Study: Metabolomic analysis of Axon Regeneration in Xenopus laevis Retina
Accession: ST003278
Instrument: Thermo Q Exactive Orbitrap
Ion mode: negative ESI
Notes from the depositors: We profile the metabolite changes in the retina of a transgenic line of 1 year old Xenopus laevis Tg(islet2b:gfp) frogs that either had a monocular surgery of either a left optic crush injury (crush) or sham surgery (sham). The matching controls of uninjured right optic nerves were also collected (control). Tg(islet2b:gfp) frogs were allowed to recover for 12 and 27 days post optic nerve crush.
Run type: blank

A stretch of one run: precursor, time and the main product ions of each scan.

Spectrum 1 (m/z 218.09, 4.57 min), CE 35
> 156.06 <17%>
> 160.84 <2%>
> 172.09 <100%>
> 173.09 <6%>

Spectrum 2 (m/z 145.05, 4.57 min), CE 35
> 54.35 <3%>
> 59.01 <6%>
> 62.05 <3%>
> 69.65 <3%>
> 80.99 <12%>
> 81.03 <11%>
> 83.05 <58%>
> 84.05 <4%>
> 94.02 <3%>
> 98.02 <5%>
> 100.90 <65%>
> 101.06 <70%>
> 101.95 <40%>
> 102.03 <8%>
> 102.06 <5%>
> 102.92 <100%>
> 115.92 <16%>
> 117.00 <3%>
> 127.04 <5%>
> 128.66 <3%>
> 145.05 <31%>
> 145.09 <3%>

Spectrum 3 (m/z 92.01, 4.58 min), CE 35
> 55.06 <47%>
> 57.68 <39%>
> 59.01 <70%>
> 70.61 <46%>
> 81.06 <58%>
> 87.70 <100%>
> 87.70 <86%>
> 91.88 <78%>

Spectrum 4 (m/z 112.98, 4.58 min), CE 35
> 68.99 <100%>
> 70.00 <1%>
> 112.98 <6%>

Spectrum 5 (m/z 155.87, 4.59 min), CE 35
> 57.97 <96%>
> 58.98 <1%>
> 82.95 <1%>
> 113.02 <1%>
> 155.87 <100%>
> 156.06 <8%>

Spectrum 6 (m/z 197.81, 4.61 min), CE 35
> 160.84 <37%>
> 162.84 <100%>
> 163.84 <2%>
> 197.81 <61%>

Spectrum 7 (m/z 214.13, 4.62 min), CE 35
> 57.46 <3%>
> 87.70 <4%>
> 87.70 <6%>
> 87.70 <4%>
> 91.88 <7%>
> 93.95 <4%>
> 94.00 <3%>
> 99.63 <3%>
> 110.26 <4%>
> 111.04 <3%>
> 131.49 <4%>
> 156.06 <37%>
> 157.66 <4%>
> 158.91 <4%>
> 159.44 <4%>
> 172.09 <3%>
> 177.90 <20%>
> 190.93 <3%>
> 195.94 <3%>
> 196.26 <3%>
> 209.29 <3%>
> 214.13 <100%>

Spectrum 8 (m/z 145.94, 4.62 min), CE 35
> 57.97 <25%>
> 87.70 <4%>
> 87.70 <6%>
> 87.92 <49%>
> 90.93 <6%>
> 98.02 <3%>
> 101.02 <5%>
> 101.06 <4%>
> 101.95 <34%>
> 102.03 <5%>
> 102.06 <4%>
> 102.90 <22%>
> 102.92 <100%>
> 102.95 <35%>
> 103.92 <25%>
> 105.93 <10%>
> 116.03 <5%>
> 117.95 <6%>
> 119.91 <11%>
> 123.95 <26%>
> 145.94 <5%>
> 146.05 <3%>

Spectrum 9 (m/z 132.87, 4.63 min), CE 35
> 132.87 <100%>

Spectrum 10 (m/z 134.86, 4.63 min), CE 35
> 89.02 <1%>
> 134.86 <100%>

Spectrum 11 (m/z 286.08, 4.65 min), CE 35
> 68.99 <68%>
> 87.70 <1%>
> 91.88 <3%>
> 94.00 <1%>
> 112.98 <100%>
> 159.84 <2%>
> 161.84 <3%>
> 183.91 <1%>
> 247.55 <1%>

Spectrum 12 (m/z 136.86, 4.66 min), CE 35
> 91.00 <3%>
> 93.03 <2%>
> 136.86 <100%>

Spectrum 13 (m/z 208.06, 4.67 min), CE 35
> 118.99 <3%>
> 122.89 <3%>
> 124.89 <1%>
> 127.87 <2%>
> 156.06 <12%>
> 157.86 <18%>
> 159.86 <36%>
> 160.86 <1%>
> 162.84 <18%>
> 163.85 <12%>
> 172.09 <100%>
> 173.09 <8%>
> 207.84 <2%>

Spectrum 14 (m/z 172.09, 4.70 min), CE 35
> 128.88 <1%>
> 131.06 <2%>
> 145.00 <1%>
> 156.06 <47%>
> 157.06 <4%>
> 170.07 <1%>
> 172.09 <100%>

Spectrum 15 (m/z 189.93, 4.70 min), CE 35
> 61.99 <6%>
> 87.70 <3%>
> 87.70 <1%>
> 87.92 <23%>
> 91.88 <2%>
> 101.95 <100%>
> 102.92 <88%>
> 102.95 <73%>
> 103.92 <44%>
> 104.93 <5%>
> 105.93 <3%>
> 117.33 <1%>
> 117.95 <11%>
> 118.92 <9%>
> 119.91 <3%>
> 123.95 <7%>
> 143.86 <25%>
> 145.94 <90%>
> 146.94 <50%>
> 158.93 <1%>
> 161.87 <8%>
> 189.86 <3%>

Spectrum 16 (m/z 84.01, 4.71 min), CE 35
> 50.44 <56%>
> 53.75 <50%>
> 55.02 <55%>
> 57.90 <61%>
> 59.23 <56%>
> 63.71 <60%>
> 64.15 <57%>
> 64.44 <51%>
> 68.95 <100%>
> 69.54 <60%>
> 69.93 <57%>
> 70.60 <76%>
> 75.91 <55%>
> 76.63 <56%>
> 78.91 <59%>
> 79.50 <55%>
> 79.90 <71%>
> 80.80 <55%>
> 80.82 <56%>

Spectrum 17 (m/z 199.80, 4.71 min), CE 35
> 156.06 <1%>
> 162.84 <85%>
> 163.84 <2%>
> 164.84 <77%>
> 165.84 <2%>
> 199.80 <100%>
> 200.12 <7%>

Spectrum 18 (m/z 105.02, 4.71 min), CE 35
> 59.01 <100%>
> 60.02 <2%>

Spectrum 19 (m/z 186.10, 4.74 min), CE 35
> 57.97 <12%>
> 58.57 <2%>
> 61.99 <3%>
> 62.03 <2%>
> 62.20 <2%>
> 78.60 <2%>
> 87.71 <3%>
> 89.12 <2%>
> 93.91 <2%>
> 94.01 <2%>
> 122.77 <2%>
> 125.10 <10%>
> 131.17 <3%>
> 131.17 <3%>
> 131.23 <3%>
> 136.26 <2%>
> 139.87 <3%>
> 151.05 <2%>
> 156.06 <36%>
> 157.06 <3%>
> 185.84 <6%>
> 186.10 <100%>

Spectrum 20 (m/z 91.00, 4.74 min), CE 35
> 52.19 <50%>
> 54.98 <48%>
> 57.08 <46%>
> 63.16 <52%>
> 65.81 <50%>
> 67.47 <52%>
> 68.05 <45%>
> 70.60 <53%>
> 72.35 <47%>
> 78.10 <47%>
> 80.53 <52%>
> 81.34 <56%>
> 87.70 <100%>
> 87.70 <92%>
> 87.70 <68%>

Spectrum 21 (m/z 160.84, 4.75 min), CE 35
> 104.98 <2%>
> 132.98 <3%>
> 157.86 <1%>
> 160.84 <100%>

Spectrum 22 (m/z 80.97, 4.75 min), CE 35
> 53.21 <46%>
> 53.94 <43%>
> 66.30 <48%>
> 70.48 <55%>
> 80.92 <100%>
> 80.97 <69%>

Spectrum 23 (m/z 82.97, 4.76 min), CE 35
> 66.96 <5%>
> 82.95 <100%>
> 83.02 <2%>

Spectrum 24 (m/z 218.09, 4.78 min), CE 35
> 156.06 <18%>
> 157.06 <1%>
> 160.84 <3%>
> 172.09 <100%>
> 173.09 <7%>

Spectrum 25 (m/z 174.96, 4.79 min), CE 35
> 52.11 <1%>
> 62.46 <2%>
> 72.17 <2%>
> 78.26 <1%>
> 87.70 <2%>
> 87.70 <2%>
> 87.71 <2%>
> 110.42 <2%>
> 116.93 <2%>
> 118.97 <26%>
> 119.00 <2%>
> 129.05 <9%>
> 130.87 <4%>
> 131.25 <2%>
> 146.96 <100%>
> 147.00 <4%>
> 158.06 <3%>
> 161.95 <2%>
> 174.96 <11%>

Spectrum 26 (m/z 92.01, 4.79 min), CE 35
> 53.74 <38%>
> 55.00 <39%>
> 58.03 <37%>
> 59.01 <100%>
> 60.43 <45%>
> 61.43 <34%>
> 63.63 <34%>
> 75.21 <39%>
> 87.70 <85%>

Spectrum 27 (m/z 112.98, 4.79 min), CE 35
> 68.99 <100%>
> 112.98 <7%>

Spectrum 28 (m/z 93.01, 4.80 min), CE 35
> 51.45 <48%>
> 52.22 <34%>
> 54.20 <37%>
> 54.96 <36%>
> 55.04 <46%>
> 55.50 <43%>
> 56.20 <37%>
> 61.29 <42%>
> 61.56 <45%>
> 64.85 <38%>
> 70.20 <44%>
> 70.58 <56%>
> 70.66 <58%>
> 75.00 <47%>
> 80.44 <45%>
> 81.06 <44%>
> 87.70 <71%>
> 92.93 <100%>

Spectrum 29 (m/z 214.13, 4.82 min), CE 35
> 55.64 <2%>
> 57.04 <2%>
> 66.38 <2%>
> 70.74 <2%>
> 75.76 <2%>
> 87.70 <4%>
> 91.88 <4%>
> 94.12 <2%>
> 99.17 <2%>
> 116.44 <2%>
> 121.39 <2%>
> 126.37 <2%>
> 156.06 <32%>
> 158.67 <2%>
> 158.78 <3%>
> 177.90 <5%>
> 196.03 <2%>
> 212.31 <2%>
> 214.13 <100%>

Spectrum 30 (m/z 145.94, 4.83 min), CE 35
> 57.97 <34%>
> 61.99 <13%>
> 86.85 <8%>
> 87.69 <12%>
> 87.70 <18%>
> 87.92 <49%>
> 90.93 <9%>
> 98.02 <9%>
> 100.76 <9%>
> 101.95 <45%>
> 102.03 <12%>
> 102.90 <42%>
> 102.92 <100%>
> 102.95 <30%>
> 103.92 <31%>
> 106.03 <8%>
> 112.87 <9%>
> 119.91 <12%>
> 123.95 <35%>
> 131.33 <9%>
> 131.35 <9%>
> 145.94 <10%>
